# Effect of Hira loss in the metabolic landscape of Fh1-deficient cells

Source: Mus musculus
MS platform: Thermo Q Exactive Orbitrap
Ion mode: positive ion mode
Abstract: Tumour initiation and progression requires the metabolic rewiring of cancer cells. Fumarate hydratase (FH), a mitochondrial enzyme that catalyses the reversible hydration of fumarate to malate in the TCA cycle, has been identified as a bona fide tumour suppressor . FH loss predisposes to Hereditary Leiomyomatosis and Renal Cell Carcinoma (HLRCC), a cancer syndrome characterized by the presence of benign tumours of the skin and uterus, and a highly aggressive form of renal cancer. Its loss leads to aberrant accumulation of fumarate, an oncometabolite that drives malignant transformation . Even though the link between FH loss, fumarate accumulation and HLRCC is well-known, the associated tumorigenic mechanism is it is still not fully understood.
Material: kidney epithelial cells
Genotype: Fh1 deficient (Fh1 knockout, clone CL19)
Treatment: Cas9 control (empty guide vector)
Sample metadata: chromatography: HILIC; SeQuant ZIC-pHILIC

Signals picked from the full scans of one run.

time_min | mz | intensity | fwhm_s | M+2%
5.00 | 228.097 | 6.1e5 | 20 | -
5.00 | 372.065 | 3.9e5 | 42 | -
5.00 | 388.253 | 2.2e5 | 15 | -
5.00 | 760.218 | 2.1e5 | 18 | -
5.02 | 185.092 | 3.4e5 | 41 | -
5.02 | 258.108 | 2.2e5 | 28 | -
5.02 | 401.194 | 2.2e5 | 22 | -
5.04 | 315.158 | 2.0e6 | 54 | -
5.04 | 188.958 | 6.2e5 | 43 | -
5.04 | 656.251 | 4.6e5 | 57 | -
5.04 | 257.124 | 3.2e5 | 28 | -
5.04 | 285.180 | 3.2e5 | 62 | -
5.04 | 271.165 | 3.0e5 | 41 | -
5.04 | 405.172 | 2.6e5 | 50 | -
5.04 | 248.169 | 2.5e5 | 28 | -
5.04 | 122.081 | 2.3e5 | 18 | -
5.04 | 208.108 | 2.0e5 | 29 | -
5.08 | 126.066 | 2.5e5 | 11 | -
5.10 | 98.984 | 4.7e5 | 21 | -
5.12 | 358.050 | 2.6e5 | 16 | -
5.12 | 265.165 | 2.3e5 | 30 | -
5.12 | 284.196 | 2.1e5 | 36 | -
5.12 | 360.047 | 2.0e5 | 29 | -
5.14 | 204.134 | 4.0e5 | 27 | -
5.14 | 316.162 | 2.7e5 | 40 | -
5.14 | 198.185 | 1.9e5 | 19 | -
5.16 | 129.102 | 5.1e5 | 21 | -
5.16 | 414.259 | 5.0e5 | 68 | -
5.16 | 187.127 | 4.2e5 | 146 | -
5.16 | 177.054 | 3.4e5 | 46 | -
5.16 | 156.138 | 3.3e5 | 55 | -
5.16 | 205.118 | 2.7e5 | 11 | -
5.16 | 155.081 | 2.3e5 | 8 | -
5.16 | 149.071 | 2.1e5 | 43 | -
5.18 | 90.091 | 1.9e6 | 18 | -
5.18 | 455.180 | 7.4e5 | 14 | -
5.18 | 182.048 | 4.7e5 | 13 | -
5.18 | 194.048 | 4.3e5 | 27 | -
5.18 | 158.117 | 2.4e5 | 19 | -
5.18 | 144.065 | 2.0e5 | 26 | -
